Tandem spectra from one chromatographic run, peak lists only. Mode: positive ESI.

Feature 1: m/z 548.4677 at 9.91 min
peak_mz	I(rel) (%)
86.099	3
104.108	21
125.001	4
146.986	3
184.074	100
185.077	6
203.145	6
219.176	16
220.181	3
221.139	2
258.105	5
270.281	27
271.281	4
311.200	2
368.326	3
369.336	4
534.397	6
548.468	51

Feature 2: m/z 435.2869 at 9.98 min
peak_mz	I(rel) (%)
81.072	4
95.086	8
113.002	39
123.116	6
151.161	3
155.012	5
163.147	5
169.027	100
170.034	6
185.015	3
187.036	29
188.044	3
249.256	5
305.288	4
308.686	3
417.327	5
433.265	4
435.287	13

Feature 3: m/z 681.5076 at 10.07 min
peak_mz	I(rel) (%)
184.074	2
220.112	1
331.216	1
350.253	1
350.757	1
351.157	1
351.230	27
352.233	7
353.267	100
354.270	14
355.274	3
367.196	2
368.196	1
369.233	1

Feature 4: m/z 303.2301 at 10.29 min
peak_mz	I(rel) (%)
85.105	9
91.051	23
147.081	9
177.127	7
178.082	13
204.105	8
221.152	8
240.280	7
243.042	10
250.193	9
257.137	7
263.203	8
266.157	10
279.099	11
301.146	4
301.279	43
301.704	4
303.229	100

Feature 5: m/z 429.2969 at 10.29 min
peak_mz	I(rel) (%)
129.075	4
176.986	8
181.164	8
185.008	4
201.019	4
219.082	6
225.049	4
286.279	4
296.347	4
325.299	4
350.273	5
380.271	5
390.180	3
409.373	5
413.309	4
427.305	46
427.373	4
429.301	100

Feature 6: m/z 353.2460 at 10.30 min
peak_mz	I(rel) (%)
76.027	4
109.104	6
125.005	6
151.074	4
181.057	3
184.042	6
184.075	35
185.080	4
186.106	3
189.036	4
264.267	12
313.271	3
317.221	3
322.266	4
331.311	7
343.285	4
350.200	3
353.247	100

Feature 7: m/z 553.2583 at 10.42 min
peak_mz	I(rel) (%)
85.103	6
89.061	7
104.111	10
133.977	6
184.056	7
210.930	7
260.970	6
323.259	6
369.340	9
371.782	7
435.319	6
512.785	6
528.983	8
545.236	7
550.358	14
551.286	6
551.356	8
553.252	100

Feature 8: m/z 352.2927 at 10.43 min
peak_mz	I(rel) (%)
85.097	2
86.098	9
97.105	2
125.003	9
127.149	3
159.125	2
184.074	100
185.076	15
187.073	2
239.241	3
256.270	6
264.270	55
265.273	9
331.301	5
343.286	25
343.793	10
344.291	7
350.253	3

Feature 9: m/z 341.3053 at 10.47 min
peak_mz	I(rel) (%)
81.070	16
109.103	10
113.135	8
125.004	8
180.180	12
184.074	53
185.069	9
217.951	9
233.219	8
264.270	28
287.046	10
311.860	9
316.671	10
332.712	9
339.105	9
339.237	9
339.284	8
341.307	100

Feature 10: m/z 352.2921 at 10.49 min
peak_mz	I(rel) (%)
82.076	5
86.099	6
89.060	6
118.073	6
125.000	27
181.210	7
184.075	100
201.041	7
239.106	6
254.166	5
256.274	5
264.271	65
265.271	14
314.283	5
331.300	13
343.194	8
343.290	25
343.790	11

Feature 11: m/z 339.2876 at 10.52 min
peak_mz	I(rel) (%)
81.069	2
90.062	3
95.085	3
111.006	2
145.105	3
173.134	2
175.036	3
193.156	2
209.085	2
231.092	2
255.238	2
279.177	2
308.272	2
337.036	2
337.100	7
337.190	2
337.270	15
339.288	100

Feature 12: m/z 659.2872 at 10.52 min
peak_mz	I(rel) (%)
77.890	3
118.098	3
129.060	3
184.072	3
240.066	2
338.028	2
339.288	88
340.290	30
341.296	7
345.211	6
351.229	4
352.230	3
364.224	3
371.029	2
387.229	3
638.312	2
657.498	3
659.292	100

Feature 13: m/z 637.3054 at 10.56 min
peak_mz	I(rel) (%)
151.019	8
184.075	14
277.192	8
320.875	8
330.246	8
337.024	31
338.033	13
339.295	18
343.159	9
393.093	19
448.291	9
456.267	8
525.183	23
526.183	12
581.247	40
582.248	15
585.260	9
637.309	100

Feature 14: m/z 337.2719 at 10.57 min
peak_mz	I(rel) (%)
143.033	5
161.132	6
171.029	5
181.122	5
183.078	4
196.141	7
205.142	6
253.041	5
268.090	4
290.871	5
300.059	4
305.760	5
318.308	4
320.269	4
331.115	5
335.256	9
335.729	7
337.272	100

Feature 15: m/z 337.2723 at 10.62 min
peak_mz	I(rel) (%)
83.090	7
95.089	12
185.015	4
224.987	4
233.914	6
268.269	6
271.983	5
294.229	6
303.247	4
306.672	5
313.205	11
314.215	4
315.724	5
317.273	8
325.122	5
331.212	34
332.222	5
337.273	100

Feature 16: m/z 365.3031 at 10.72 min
peak_mz	I(rel) (%)
104.066	3
117.072	3
140.981	2
147.116	4
151.099	4
155.984	3
177.002	3
188.815	2
204.031	4
207.156	3
213.247	3
227.057	3
245.223	3
265.058	3
287.264	3
338.329	3
363.295	8
365.304	100

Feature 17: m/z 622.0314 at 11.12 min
peak_mz	I(rel) (%)
117.092	8
182.978	3
212.924	3
274.935	12
292.945	4
302.198	3
326.021	3
330.032	3
393.927	5
413.977	4
415.981	4
421.194	4
434.000	3
439.276	4
491.829	6
539.302	3
619.374	12
622.030	100

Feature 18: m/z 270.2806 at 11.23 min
peak_mz	I(rel) (%)
80.949	10
95.090	5
119.984	6
123.118	7
210.990	7
214.162	10
221.886	6
256.005	4
268.262	7
270.279	100

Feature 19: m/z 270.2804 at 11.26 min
peak_mz	I(rel) (%)
89.020	4
131.039	6
135.005	5
137.116	4
160.087	3
187.926	5
189.932	5
197.052	5
210.084	4
214.207	4
228.064	5
228.198	4
242.192	6
242.894	10
270.279	100

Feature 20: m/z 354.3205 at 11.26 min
peak_mz	I(rel) (%)
77.008	12
86.095	19
95.015	11
129.130	11
147.088	11
148.086	11
184.076	76
234.890	11
264.273	100
310.315	14
328.779	13
331.303	65
332.305	17
338.341	11
343.286	14
343.780	12
352.365	11
354.317	72

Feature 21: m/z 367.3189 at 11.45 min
peak_mz	I(rel) (%)
77.061	1
88.041	1
109.102	1
125.000	1
139.115	1
151.132	1
159.061	1
189.167	1
256.716	1
305.213	1
339.073	1
350.339	1
358.677	1
364.720	1
365.134	2
365.249	2
365.304	36
367.319	100

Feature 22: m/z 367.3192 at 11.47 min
peak_mz	I(rel) (%)
119.084	1
359.237	1
365.142	1
365.242	1
365.302	13
367.319	100

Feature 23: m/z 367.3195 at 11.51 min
peak_mz	I(rel) (%)
99.119	3
125.000	3
161.133	3
173.132	4
226.985	5
235.132	5
264.267	7
273.185	3
283.249	5
285.281	6
286.283	2
288.206	4
341.246	2
357.288	4
365.021	3
365.138	3
365.302	13
367.320	100

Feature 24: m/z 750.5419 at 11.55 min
peak_mz	I(rel) (%)
81.073	5
85.102	12
125.000	15
155.177	4
184.075	100
185.075	5
309.300	5
361.269	6
385.277	4
577.517	7
609.524	43
610.526	22
611.537	10
747.494	6
747.566	14
748.520	12
748.615	9
750.542	57

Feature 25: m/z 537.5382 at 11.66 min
peak_mz	I(rel) (%)
88.048	2
112.993	2
179.095	2
278.300	2
281.296	10
282.281	100
283.284	31
284.284	2
299.197	2
299.304	19
300.306	2
310.303	3
345.255	2
380.272	2
395.785	2
474.069	3
535.221	2
537.534	58

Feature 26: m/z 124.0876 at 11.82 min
peak_mz	I(rel) (%)
116.972	7
124.088	100

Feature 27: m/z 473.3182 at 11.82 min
peak_mz	I(rel) (%)
133.098	5
173.038	3
207.052	3
249.068	46
250.796	4
301.151	3
305.134	37
306.131	10
361.191	100
362.203	19
417.256	38
418.267	4
419.171	3
456.953	4
470.432	4
471.296	5
471.333	6
473.318	75

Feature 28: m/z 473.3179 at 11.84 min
peak_mz	I(rel) (%)
173.036	11
197.011	3
249.069	20
250.071	8
305.131	41
306.129	9
361.112	4
361.140	4
361.192	62
362.158	5
362.201	17
417.256	39
418.262	15
425.344	3
440.100	3
471.294	6
471.329	20
473.316	100

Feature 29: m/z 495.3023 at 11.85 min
peak_mz	I(rel) (%)
87.047	2
104.108	2
124.996	1
163.005	3
166.069	1
169.029	2
184.075	11
203.126	2
210.886	2
264.260	2
309.162	1
313.272	2
339.026	2
410.201	2
457.344	2
474.735	2
479.345	2
495.299	100

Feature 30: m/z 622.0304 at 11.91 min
peak_mz	I(rel) (%)
125.992	4
157.128	4
206.141	12
247.937	8
254.923	6
285.946	5
289.939	6
291.938	6
296.195	4
337.275	7
353.961	4
469.290	4
540.010	13
558.017	7
601.580	5
619.363	14
620.364	8
622.029	100

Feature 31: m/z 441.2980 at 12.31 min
peak_mz	I(rel) (%)
81.073	8
84.082	7
90.065	5
113.001	10
166.069	5
170.969	7
184.071	5
215.078	5
215.963	7
229.006	5
346.804	5
352.676	7
353.680	7
354.177	8
391.222	6
402.214	5
431.795	5
441.297	100

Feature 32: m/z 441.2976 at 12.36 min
peak_mz	I(rel) (%)
87.048	7
115.963	6
169.028	7
184.072	10
218.059	7
245.267	11
248.075	8
260.019	8
267.065	7
275.070	8
294.077	8
341.195	7
352.676	8
359.245	7
389.698	8
398.711	9
439.456	7
441.298	100

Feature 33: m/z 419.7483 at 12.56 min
peak_mz	I(rel) (%)
86.099	39
124.998	71
140.984	36
149.027	33
163.014	57
167.039	30
169.013	27
181.032	31
182.019	26
184.076	100
189.004	31
217.043	28
223.031	35
337.169	25
361.167	86
362.182	37
363.157	29
419.750	30

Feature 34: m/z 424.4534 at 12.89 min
peak_mz	I(rel) (%)
107.082	2
109.101	2
142.999	2
145.087	3
200.201	3
221.018	2
226.250	3
227.202	4
228.225	2
244.264	3
256.261	6
312.327	3
330.936	2
344.917	2
352.339	3
420.024	3
422.806	3
424.452	100

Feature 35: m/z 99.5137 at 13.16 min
peak_mz	I(rel) (%)
88.005	100
89.003	26
97.007	38
98.009	38

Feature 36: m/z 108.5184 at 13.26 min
peak_mz	I(rel) (%)
79.997	12
88.005	12
94.013	10
96.999	15
97.013	38
97.949	7
98.016	100
106.018	31

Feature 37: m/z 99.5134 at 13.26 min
peak_mz	I(rel) (%)
79.000	5
88.006	34
94.944	5
97.011	100
97.046	5
97.959	5
98.009	11

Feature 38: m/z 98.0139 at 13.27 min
peak_mz	I(rel) (%)
76.932	97
88.005	100
98.016	77

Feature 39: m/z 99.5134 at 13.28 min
peak_mz	I(rel) (%)
74.939	7
83.085	4
88.006	24
89.005	5
92.949	5
93.004	7
96.012	5
97.010	100
98.008	18

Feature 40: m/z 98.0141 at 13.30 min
peak_mz	I(rel) (%)
79.002	26
84.004	15
87.008	16
88.003	100
96.011	45

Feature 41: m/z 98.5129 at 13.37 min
peak_mz	I(rel) (%)
76.932	5
86.009	10
87.005	86
87.121	5
88.004	7
90.012	8
90.950	9
96.011	100
96.035	6
97.011	17

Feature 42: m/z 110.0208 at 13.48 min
peak_mz	I(rel) (%)
77.999	2
78.108	1
86.007	6
87.005	100
88.007	3
88.024	2
90.947	4
95.012	4
96.010	73
97.010	6
98.014	17
99.014	37
99.947	2
105.015	10
106.017	2
107.018	3
108.020	2
110.022	8

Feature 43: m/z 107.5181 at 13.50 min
peak_mz	I(rel) (%)
77.005	75
86.011	100
87.005	51
93.022	37
95.012	42
96.009	61
97.956	28
104.036	45
105.954	17

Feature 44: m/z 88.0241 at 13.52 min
peak_mz	I(rel) (%)
78.000	44
86.007	100

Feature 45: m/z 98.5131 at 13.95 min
peak_mz	I(rel) (%)
86.008	8
87.006	100
88.003	6
90.950	14
96.010	90

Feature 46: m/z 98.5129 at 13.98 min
peak_mz	I(rel) (%)
77.999	11
86.007	21
87.006	87
88.008	4
90.937	5
90.949	5
96.010	100

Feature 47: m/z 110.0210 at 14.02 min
peak_mz	I(rel) (%)
78.000	8
86.007	7
87.005	100
87.115	2
88.008	3
90.013	3
95.016	3
96.010	57
96.065	2
97.014	3
98.018	5
99.014	21
99.949	2
100.014	2
105.014	8
106.018	5
108.014	2
110.021	4

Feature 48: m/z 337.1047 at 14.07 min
peak_mz	I(rel) (%)
140.985	12
142.976	12
194.071	9
198.938	15
203.899	20
205.015	10
210.885	11
214.072	13
236.873	10
236.924	16
255.069	10
261.060	10
270.874	9
272.028	11
286.884	15
331.218	15
332.100	10
337.108	100

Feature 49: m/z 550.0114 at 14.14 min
peak_mz	I(rel) (%)
115.038	9
133.970	34
266.934	14
319.936	11
387.302	9
419.388	11
420.887	11
472.869	11
484.749	9
508.004	9
525.996	13
526.990	100
527.499	56
528.004	15
532.688	9
538.499	28
539.008	16
541.875	10

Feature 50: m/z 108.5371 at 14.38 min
peak_mz	I(rel) (%)
77.997	37
86.006	42
87.007	100
99.941	12
105.047	15

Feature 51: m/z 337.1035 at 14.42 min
peak_mz	I(rel) (%)
115.035	11
151.108	15
167.021	8
173.884	11
204.973	8
232.934	11
245.938	7
252.166	10
256.010	18
266.921	7
267.957	8
288.893	11
289.146	8
290.007	9
314.151	11
319.274	10
324.913	11
337.104	100

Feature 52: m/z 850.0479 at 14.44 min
peak_mz	I(rel) (%)
229.929	4
257.951	4
266.007	4
348.980	4
359.953	8
431.946	5
451.947	6
543.951	7
634.392	4
675.976	4
677.936	4
684.835	5
723.673	4
779.758	4
788.761	4
807.909	11
807.999	100
808.995	6

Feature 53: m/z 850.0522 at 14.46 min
peak_mz	I(rel) (%)
83.022	5
185.937	4
245.932	3
307.249	3
319.937	5
351.966	4
543.981	4
544.216	4
563.977	4
675.991	6
676.966	4
695.995	3
791.335	4
807.900	3
807.998	100
808.923	4
808.995	11
850.049	23

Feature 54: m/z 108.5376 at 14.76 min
peak_mz	I(rel) (%)
82.011	9
87.007	13
98.514	100
98.637	13

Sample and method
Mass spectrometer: maXis
Run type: pooled QC
Title: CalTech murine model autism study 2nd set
